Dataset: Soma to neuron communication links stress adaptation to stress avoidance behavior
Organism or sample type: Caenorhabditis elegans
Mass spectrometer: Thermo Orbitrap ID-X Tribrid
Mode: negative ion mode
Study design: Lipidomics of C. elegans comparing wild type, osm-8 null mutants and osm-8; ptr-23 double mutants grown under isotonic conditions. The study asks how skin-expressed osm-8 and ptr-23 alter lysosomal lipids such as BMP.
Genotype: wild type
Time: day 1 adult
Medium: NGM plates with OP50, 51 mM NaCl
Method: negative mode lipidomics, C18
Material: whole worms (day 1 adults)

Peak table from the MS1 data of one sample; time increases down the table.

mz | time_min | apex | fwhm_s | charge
413.181 | 17.43 | 7.4e4 | 127 | -
325.238 | 17.43 | 7.4e4 | 27 | -
327.217 | 17.43 | 7.0e4 | 27 | -
519.244 | 17.43 | 7.0e4 | 17 | -
427.197 | 17.43 | 6.9e4 | 95 | -
418.216 | 17.43 | 6.8e4 | 58 | -
334.159 | 17.43 | 6.7e4 | 30 | -
515.249 | 17.43 | 5.9e4 | 24 | -
272.122 | 17.43 | 5.8e4 | 26 | -
487.291 | 17.43 | 5.7e4 | 18 | -
471.296 | 17.43 | 5.0e4 | 11 | -
383.243 | 17.43 | 4.9e4 | 15 | -
577.322 | 17.43 | 4.7e4 | 14 | -
273.134 | 17.46 | 3.6e5 | 64 | -
257.103 | 17.46 | 3.0e5 | 30 | -
971.702 | 17.46 | 2.3e5 | 9 | 1
255.124 | 17.46 | 1.4e5 | 30 | -
303.145 | 17.46 | 1.2e5 | 209 | -
259.082 | 17.46 | 1.0e5 | 29 | -
277.129 | 17.46 | 7.6e4 | 196 | -
387.238 | 17.46 | 6.5e4 | 56 | -
435.259 | 17.46 | 5.9e4 | 20 | -
371.243 | 17.46 | 5.9e4 | 34 | -
535.312 | 17.46 | 5.7e4 | 40 | -
880.603 | 17.48 | 2.4e5 | 8 | 1
641.536 | 17.48 | 9.3e4 | 6 | -
303.108 | 17.48 | 7.9e4 | 183 | -
261.098 | 17.48 | 7.8e4 | 188 | -
369.191 | 17.48 | 7.1e4 | 50 | -
369.155 | 17.48 | 6.3e4 | 53 | -
325.129 | 17.48 | 6.2e4 | 24 | -
332.143 | 17.48 | 5.5e4 | 82 | -
397.223 | 17.48 | 5.0e4 | 27 | -
760.585 | 17.51 | 4.6e5 | 6 | 1
844.686 | 17.51 | 2.9e5 | 8 | -
757.622 | 17.51 | 2.1e5 | 8 | -
986.711 | 17.51 | 1.5e5 | 8 | 1
655.507 | 17.51 | 6.6e4 | 8 | -
257.175 | 17.53 | 6.6e4 | 29 | -
297.171 | 17.53 | 5.8e4 | 30 | -
730.573 | 17.56 | 3.7e5 | 9 | 1
730.546 | 17.56 | 1.2e5 | 11 | -
271.082 | 17.56 | 5.0e4 | 24 | -
672.570 | 17.58 | 4.6e5 | 6 | -
796.575 | 17.58 | 3.6e5 | 6 | 1
783.592 | 17.58 | 1.6e5 | 6 | -
1003.728 | 17.58 | 1.2e5 | 6 | 1
283.191 | 17.58 | 1.1e5 | 64 | -
787.376 | 17.58 | 9.6e4 | 12 | 1
807.585 | 17.58 | 8.8e4 | 6 | -
623.572 | 17.58 | 8.2e4 | 50 | -
417.176 | 17.58 | 7.3e4 | 111 | -
353.269 | 17.58 | 6.6e4 | 56 | -
421.244 | 17.58 | 6.0e4 | 17 | -
341.269 | 17.58 | 5.1e4 | 23 | -
403.270 | 17.58 | 4.9e4 | 27 | -
741.567 | 17.58 | 4.7e4 | 8 | -
705.567 | 17.61 | 2.4e5 | 8 | 1
787.632 | 17.61 | 1.3e5 | 6 | -
908.596 | 17.61 | 8.4e4 | 6 | -
349.150 | 17.61 | 6.3e4 | 58 | -
427.306 | 17.61 | 5.0e4 | 32 | -
888.668 | 17.63 | 3.3e5 | 9 | 1
754.565 | 17.63 | 1.7e5 | 8 | -
848.616 | 17.63 | 1.5e5 | 6 | -
841.637 | 17.63 | 6.4e4 | 11 | -
669.623 | 17.66 | 3.7e5 | 6 | -
873.705 | 17.69 | 3.8e5 | 9 | 1
687.556 | 17.69 | 3.1e5 | 6 | -
769.619 | 17.69 | 3.1e5 | 6 | -
856.687 | 17.69 | 2.3e5 | 9 | -
722.630 | 17.69 | 1.3e5 | 9 | -
692.619 | 17.69 | 1.0e5 | 6 | -
475.291 | 17.69 | 5.5e4 | 26 | -
273.171 | 17.69 | 5.3e4 | 44 | -
624.593 | 17.71 | 4.3e5 | 8 | 1
687.588 | 17.71 | 4.0e5 | 6 | -
838.593 | 17.71 | 3.1e5 | 6 | 1
868.603 | 17.71 | 3.0e5 | 8 | 1
968.700 | 17.71 | 1.9e5 | 6 | -
329.233 | 17.71 | 9.8e4 | 38 | -
732.590 | 17.74 | 2.2e5 | 6 | -
429.249 | 17.74 | 8.2e4 | 61 | -
471.259 | 17.74 | 7.3e4 | 75 | -
281.139 | 17.74 | 6.3e4 | 59 | -
413.254 | 17.74 | 5.8e4 | 49 | -
445.280 | 17.74 | 5.4e4 | 41 | -
861.705 | 17.76 | 4.3e5 | 8 | 1
752.640 | 17.76 | 3.4e5 | 8 | 1
756.543 | 17.76 | 2.4e5 | 6 | 1
726.625 | 17.76 | 1.5e5 | 8 | -
1394.190 | 17.76 | 1.4e5 | 6 | -
694.598 | 17.76 | 1.4e5 | 6 | -
297.207 | 17.76 | 8.8e4 | 53 | -
695.593 | 17.76 | 8.4e4 | 8 | -
355.139 | 17.76 | 8.2e4 | 29 | -
267.124 | 17.76 | 7.6e4 | 183 | -
838.677 | 17.76 | 7.5e4 | 8 | -
719.465 | 17.76 | 7.4e4 | 62 | -
485.239 | 17.76 | 5.1e4 | 125 | -
515.322 | 17.76 | 4.7e4 | 29 | -
782.651 | 17.79 | 4.7e5 | 6 | 1
649.589 | 17.79 | 3.6e5 | 8 | 1
724.609 | 17.79 | 2.3e5 | 6 | 1
712.608 | 17.79 | 2.3e5 | 6 | 1
1336.222 | 17.79 | 2.3e5 | 6 | -
920.863 | 17.79 | 2.1e5 | 8 | 1
313.078 | 17.79 | 2.0e5 | 9 | -
890.853 | 17.79 | 2.0e5 | 6 | 1
740.641 | 17.79 | 1.7e5 | 6 | -
794.581 | 17.79 | 1.2e5 | 6 | -
764.640 | 17.79 | 1.1e5 | 6 | -
399.165 | 17.79 | 9.6e4 | 12 | -
457.207 | 17.79 | 9.1e4 | 14 | -
863.825 | 17.79 | 8.9e4 | 6 | -
766.618 | 17.79 | 7.7e4 | 11 | -
447.187 | 17.79 | 5.5e4 | 47 | -
655.552 | 17.79 | 4.9e4 | 8 | -
796.666 | 17.81 | 1.9e5 | 8 | 1
786.552 | 17.81 | 1.8e5 | 9 | 1
401.254 | 17.81 | 6.3e4 | 82 | -
755.639 | 17.84 | 2.9e5 | 6 | 1
696.541 | 17.84 | 1.0e5 | 9 | -
309.280 | 17.84 | 5.4e4 | 26 | -
453.234 | 17.84 | 4.7e4 | 21 | -
818.578 | 17.86 | 3.3e5 | 6 | -
1338.244 | 17.86 | 3.2e5 | 8 | -
842.671 | 17.86 | 2.1e5 | 6 | -
831.609 | 17.86 | 1.0e5 | 8 | -
692.619 | 17.86 | 1.0e5 | 6 | -
451.218 | 17.86 | 7.6e4 | 24 | -
289.165 | 17.86 | 6.6e4 | 56 | -
798.679 | 17.86 | 6.5e4 | 8 | -
441.212 | 17.86 | 4.9e4 | 23 | -
814.676 | 17.89 | 3.9e5 | 8 | 1
868.603 | 17.89 | 2.4e5 | 8 | 1
419.192 | 17.89 | 1.2e5 | 163 | -
758.650 | 17.89 | 9.7e4 | 8 | -
355.248 | 17.89 | 6.4e4 | 49 | -
955.708 | 17.89 | 6.3e4 | 6 | -
353.160 | 17.89 | 4.8e4 | 20 | -
429.176 | 17.89 | 4.6e4 | 12 | -
968.700 | 17.91 | 3.9e5 | 6 | 1
667.551 | 17.91 | 3.8e5 | 9 | 1
889.672 | 17.91 | 2.7e5 | 6 | 1
620.562 | 17.91 | 2.4e5 | 6 | 1
862.653 | 17.91 | 1.7e5 | 6 | -
840.608 | 17.91 | 1.6e5 | 8 | -
948.712 | 17.91 | 8.2e4 | 8 | -
547.312 | 17.91 | 5.9e4 | 17 | -
343.249 | 17.91 | 5.7e4 | 55 | -
447.260 | 17.91 | 5.3e4 | 58 | -
353.196 | 17.91 | 5.2e4 | 9 | -
270.252 | 17.91 | 4.7e4 | 35 | -
687.556 | 17.94 | 4.1e5 | 6 | 1
325.238 | 17.94 | 7.3e4 | 24 | -
260.122 | 17.94 | 6.7e4 | 173 | -
299.259 | 17.94 | 4.9e4 | 26 | -
812.616 | 17.96 | 3.6e5 | 8 | 1
985.718 | 17.96 | 2.2e5 | 8 | 1
902.684 | 17.96 | 2.1e5 | 9 | -
906.691 | 17.96 | 7.6e4 | 6 | 1
359.134 | 17.96 | 6.1e4 | 20 | -
652.607 | 17.99 | 3.4e5 | 6 | -
437.436 | 17.99 | 1.9e5 | 8 | -
579.572 | 17.99 | 1.5e5 | 6 | -
719.582 | 17.99 | 1.5e5 | 9 | 1
310.202 | 17.99 | 1.0e5 | 58 | -
876.668 | 17.99 | 8.5e4 | 8 | -
757.462 | 17.99 | 6.6e4 | 6 | -
314.010 | 17.99 | 6.0e4 | 18 | -
528.450 | 17.99 | 6.0e4 | 38 | -
531.244 | 17.99 | 4.7e4 | 11 | -
858.702 | 18.02 | 2.9e5 | 6 | 1
1000.726 | 18.02 | 1.9e5 | 6 | 1
774.601 | 18.02 | 1.8e5 | 6 | 1
921.698 | 18.02 | 1.3e5 | 6 | -
274.137 | 18.02 | 5.4e4 | 24 | -
743.582 | 18.04 | 2.0e5 | 6 | 1
787.376 | 18.04 | 8.3e4 | 14 | 1
935.742 | 18.07 | 2.3e5 | 9 | 1
779.598 | 18.07 | 8.8e4 | 14 | -
355.139 | 18.07 | 6.0e4 | 17 | -
463.254 | 18.07 | 5.2e4 | 49 | -
764.601 | 18.09 | 4.0e5 | 8 | 1
707.582 | 18.09 | 2.7e5 | 9 | 1
796.666 | 18.09 | 2.0e5 | 6 | -
337.236 | 18.09 | 8.8e4 | 52 | -
463.328 | 18.09 | 8.0e4 | 56 | -
261.134 | 18.09 | 7.8e4 | 215 | -
255.160 | 18.09 | 7.2e4 | 58 | -
517.301 | 18.09 | 7.0e4 | 137 | -
397.186 | 18.09 | 7.0e4 | 23 | -
335.171 | 18.09 | 6.8e4 | 23 | -
507.354 | 18.09 | 6.7e4 | 50 | -
297.170 | 18.09 | 5.8e4 | 21 | -
547.276 | 18.09 | 5.1e4 | 20 | -
448.227 | 18.09 | 5.0e4 | 8 | -
367.248 | 18.09 | 4.7e4 | 18 | -
978.751 | 18.12 | 9.2e4 | 14 | -
952.737 | 18.12 | 7.2e4 | 21 | -
371.280 | 18.12 | 6.7e4 | 24 | -
374.190 | 18.12 | 6.3e4 | 23 | -
457.280 | 18.12 | 5.8e4 | 23 | -
272.122 | 18.12 | 5.7e4 | 108 | -
468.281 | 18.12 | 5.6e4 | 20 | -
325.311 | 18.12 | 5.2e4 | 17 | -
289.093 | 18.12 | 5.1e4 | 18 | -
341.123 | 18.12 | 5.0e4 | 21 | -
419.265 | 18.12 | 5.0e4 | 23 | -
299.201 | 18.12 | 4.8e4 | 21 | -
469.229 | 18.12 | 4.6e4 | 11 | -
1320.233 | 18.14 | 7.2e4 | 8 | -
309.170 | 18.14 | 6.5e4 | 24 | -
299.006 | 18.14 | 6.4e4 | 18 | -
443.265 | 18.14 | 6.3e4 | 24 | -
450.197 | 18.14 | 5.2e4 | 14 | -
505.229 | 18.14 | 4.7e4 | 23 | -
591.302 | 18.14 | 4.6e4 | 14 | -
608.597 | 18.17 | 4.8e5 | 8 | 1
644.575 | 18.17 | 4.8e5 | 6 | 1
730.635 | 18.17 | 4.4e5 | 6 | 1
882.619 | 18.17 | 3.7e5 | 6 | 1
750.622 | 18.17 | 3.1e5 | 6 | 1
654.604 | 18.17 | 2.7e5 | 6 | -
602.552 | 18.17 | 2.0e5 | 6 | 1
390.185 | 18.17 | 6.4e4 | 20 | -
423.384 | 18.17 | 4.9e4 | 9 | -
313.202 | 18.17 | 4.8e4 | 18 | -
431.264 | 18.17 | 4.8e4 | 17 | -
339.181 | 18.17 | 4.7e4 | 21 | -
901.716 | 18.19 | 4.0e5 | 6 | -
770.606 | 18.19 | 2.5e5 | 6 | 1
637.536 | 18.19 | 1.8e5 | 9 | -
676.624 | 18.19 | 9.2e4 | 6 | -
369.283 | 18.19 | 5.8e4 | 21 | -
638.608 | 18.22 | 2.2e5 | 6 | -
917.731 | 18.24 | 4.6e5 | 11 | 1
313.078 | 18.24 | 3.0e5 | 5 | -
473.274 | 18.24 | 8.9e4 | 20 | -
371.244 | 18.24 | 7.4e4 | 44 | -
934.879 | 18.27 | 4.3e5 | 8 | 1
620.597 | 18.27 | 3.9e5 | 6 | -
738.624 | 18.27 | 3.2e5 | 9 | -
906.848 | 18.27 | 3.1e5 | 6 | 1
693.614 | 18.27 | 2.9e5 | 6 | -
740.640 | 18.27 | 2.2e5 | 6 | -
866.707 | 18.27 | 1.9e5 | 6 | -
770.650 | 18.27 | 1.5e5 | 12 | -
770.972 | 18.27 | 1.1e5 | 9 | -
459.223 | 18.27 | 1.1e5 | 157 | -
280.236 | 18.27 | 9.5e4 | 35 | -
1452.232 | 18.27 | 8.4e4 | 9 | 1
826.669 | 18.27 | 7.9e4 | 8 | -
387.026 | 18.27 | 6.9e4 | 30 | -
270.215 | 18.27 | 4.9e4 | 17 | -
780.581 | 18.29 | 3.8e5 | 6 | 1
714.652 | 18.29 | 3.0e5 | 6 | -
742.618 | 18.29 | 2.8e5 | 6 | -
739.619 | 18.29 | 2.6e5 | 8 | 1
734.640 | 18.29 | 2.4e5 | 6 | 1
808.597 | 18.29 | 1.9e5 | 6 | -
724.609 | 18.29 | 1.6e5 | 6 | -
762.622 | 18.29 | 1.6e5 | 6 | -
780.634 | 18.29 | 1.5e5 | 8 | -
874.634 | 18.29 | 1.4e5 | 6 | 1
754.656 | 18.29 | 1.4e5 | 6 | 1
778.655 | 18.29 | 1.3e5 | 6 | -
808.666 | 18.29 | 1.3e5 | 6 | -
768.636 | 18.29 | 1.2e5 | 11 | -
656.575 | 18.29 | 1.2e5 | 6 | -
780.671 | 18.29 | 1.1e5 | 6 | -
859.687 | 18.29 | 9.8e4 | 6 | -
481.229 | 18.29 | 7.1e4 | 64 | -
334.159 | 18.32 | 6.4e4 | 78 | -
415.306 | 18.32 | 5.1e4 | 9 | -
421.244 | 18.32 | 4.8e4 | 46 | -
824.660 | 18.35 | 4.5e5 | 11 | 1
920.751 | 18.35 | 7.2e4 | 14 | -
887.721 | 18.37 | 3.4e5 | 9 | 1
840.690 | 18.37 | 2.9e5 | 6 | 1
804.671 | 18.37 | 2.9e5 | 6 | 1
982.716 | 18.37 | 2.9e5 | 6 | 1
796.628 | 18.37 | 2.1e5 | 6 | -
903.688 | 18.37 | 1.8e5 | 6 | -
772.621 | 18.37 | 1.3e5 | 6 | -
689.572 | 18.40 | 4.0e5 | 6 | -
708.614 | 18.40 | 2.3e5 | 6 | 1
758.470 | 18.40 | 1.2e5 | 14 | 2
786.645 | 18.40 | 6.5e4 | 6 | -
289.165 | 18.40 | 6.4e4 | 96 | -
375.238 | 18.40 | 4.7e4 | 21 | -
826.632 | 18.42 | 2.9e5 | 8 | 1
932.740 | 18.45 | 4.8e5 | 6 | 1
1014.746 | 18.45 | 8.7e4 | 6 | 1
1016.769 | 18.45 | 8.2e4 | 11 | -
788.617 | 18.47 | 1.4e5 | 6 | -
966.751 | 18.47 | 1.1e5 | 9 | -
329.124 | 18.47 | 8.3e4 | 108 | -
253.108 | 18.47 | 8.3e4 | 117 | -
992.767 | 18.50 | 7.9e4 | 23 | 1
271.082 | 18.50 | 5.4e4 | 119 | -
1004.768 | 18.50 | 4.8e4 | 8 | -
712.646 | 18.52 | 2.8e5 | 8 | -
317.197 | 18.52 | 8.9e4 | 148 | -
347.134 | 18.52 | 8.1e4 | 140 | -
669.567 | 18.52 | 7.5e4 | 6 | -
383.280 | 18.52 | 6.5e4 | 117 | -
443.265 | 18.52 | 5.9e4 | 110 | -
299.259 | 18.52 | 5.4e4 | 20 | -
623.572 | 18.52 | 5.4e4 | 18 | -
367.285 | 18.52 | 5.1e4 | 114 | -
349.186 | 18.52 | 5.0e4 | 116 | -
876.647 | 18.55 | 3.8e5 | 6 | 1
949.758 | 18.55 | 1.3e5 | 9 | 1
461.202 | 18.55 | 8.9e4 | 111 | -
325.238 | 18.55 | 7.5e4 | 124 | -
493.229 | 18.55 | 7.4e4 | 111 | -
461.275 | 18.55 | 6.9e4 | 75 | -
501.270 | 18.55 | 6.7e4 | 120 | -
299.006 | 18.55 | 6.6e4 | 105 | -
451.218 | 18.55 | 6.5e4 | 79 | -
263.950 | 18.55 | 5.8e4 | 15 | -
519.244 | 18.55 | 5.5e4 | 116 | -
547.276 | 18.55 | 5.0e4 | 99 | -
432.232 | 18.55 | 4.9e4 | 21 | -
454.193 | 18.55 | 4.8e4 | 11 | -
697.609 | 18.57 | 4.4e5 | 6 | -
778.617 | 18.57 | 2.7e5 | 6 | -
385.259 | 18.57 | 7.1e4 | 119 | -
403.270 | 18.57 | 6.0e4 | 127 | -
429.176 | 18.57 | 5.7e4 | 18 | -
346.158 | 18.57 | 5.6e4 | 20 | -
343.249 | 18.57 | 5.6e4 | 41 | -
427.233 | 18.57 | 5.2e4 | 119 | -
383.171 | 18.57 | 5.0e4 | 21 | -
399.275 | 18.57 | 4.9e4 | 125 | -
391.315 | 18.57 | 4.9e4 | 9 | -
390.185 | 18.57 | 4.8e4 | 20 | -
441.285 | 18.57 | 4.8e4 | 18 | -
330.164 | 18.57 | 4.7e4 | 124 | -
369.191 | 18.60 | 5.7e4 | 131 | -
759.646 | 18.63 | 2.8e5 | 5 | -
815.635 | 18.63 | 2.3e5 | 8 | -
919.723 | 18.63 | 1.0e5 | 18 | 1
677.572 | 18.63 | 8.3e4 | 14 | -
917.703 | 18.63 | 7.7e4 | 8 | -
931.723 | 18.63 | 5.0e4 | 20 | -
295.228 | 18.63 | 4.8e4 | 21 | -
782.596 | 18.65 | 2.2e5 | 6 | 1
313.078 | 18.65 | 2.0e5 | 6 | -
658.591 | 18.65 | 1.5e5 | 6 | -
980.767 | 18.65 | 1.4e5 | 18 | 1
652.624 | 18.68 | 4.3e5 | 8 | 1
715.620 | 18.68 | 3.2e5 | 6 | 1
901.737 | 18.68 | 1.4e5 | 9 | 1
765.478 | 18.68 | 6.4e4 | 12 | 2
955.755 | 18.68 | 5.5e4 | 17 | -
794.649 | 18.70 | 1.0e5 | 6 | 1
782.687 | 18.70 | 5.1e4 | 11 | -
814.584 | 18.73 | 3.4e5 | 5 | -
810.682 | 18.73 | 2.2e5 | 8 | -
740.640 | 18.73 | 1.4e5 | 8 | -
1493.949 | 18.73 | 1.1e5 | 15 | 1
399.238 | 18.73 | 7.6e4 | 111 | -
373.223 | 18.73 | 7.2e4 | 124 | -
1013.775 | 18.73 | 6.4e4 | 9 | -
416.022 | 18.73 | 6.2e4 | 14 | -
295.119 | 18.73 | 5.6e4 | 43 | -
318.164 | 18.73 | 5.5e4 | 127 | -
521.260 | 18.73 | 5.3e4 | 104 | -
475.291 | 18.73 | 4.9e4 | 44 | -
487.218 | 18.73 | 4.8e4 | 99 | -
680.619 | 18.75 | 3.1e5 | 8 | 1
776.637 | 18.75 | 3.0e5 | 6 | 1
748.606 | 18.75 | 2.5e5 | 6 | -
677.620 | 18.75 | 1.8e5 | 6 | -
918.884 | 18.75 | 1.1e5 | 6 | -
371.280 | 18.75 | 8.1e4 | 28 | -
325.202 | 18.75 | 7.4e4 | 125 | -
957.738 | 18.75 | 6.4e4 | 20 | -
889.736 | 18.75 | 6.2e4 | 8 | -
533.260 | 18.75 | 5.5e4 | 153 | -
455.265 | 18.75 | 5.2e4 | 32 | -
315.217 | 18.75 | 5.1e4 | 44 | -
435.259 | 18.75 | 5.0e4 | 121 | -
301.093 | 18.75 | 4.7e4 | 26 | -
856.633 | 18.78 | 4.8e5 | 11 | 1
814.632 | 18.78 | 4.7e5 | 8 | 1
838.675 | 18.78 | 4.4e5 | 8 | 1
391.160 | 18.78 | 6.4e4 | 130 | -
463.254 | 18.78 | 5.6e4 | 104 | -
651.556 | 18.80 | 4.2e5 | 6 | -
818.687 | 18.80 | 2.6e5 | 6 | -
759.478 | 18.80 | 2.2e5 | 12 | 2
810.643 | 18.80 | 1.9e5 | 6 | -
271.155 | 18.80 | 9.2e4 | 152 | -
890.663 | 18.80 | 7.9e4 | 9 | -
355.285 | 18.80 | 7.5e4 | 76 | -
297.171 | 18.80 | 5.8e4 | 130 | -
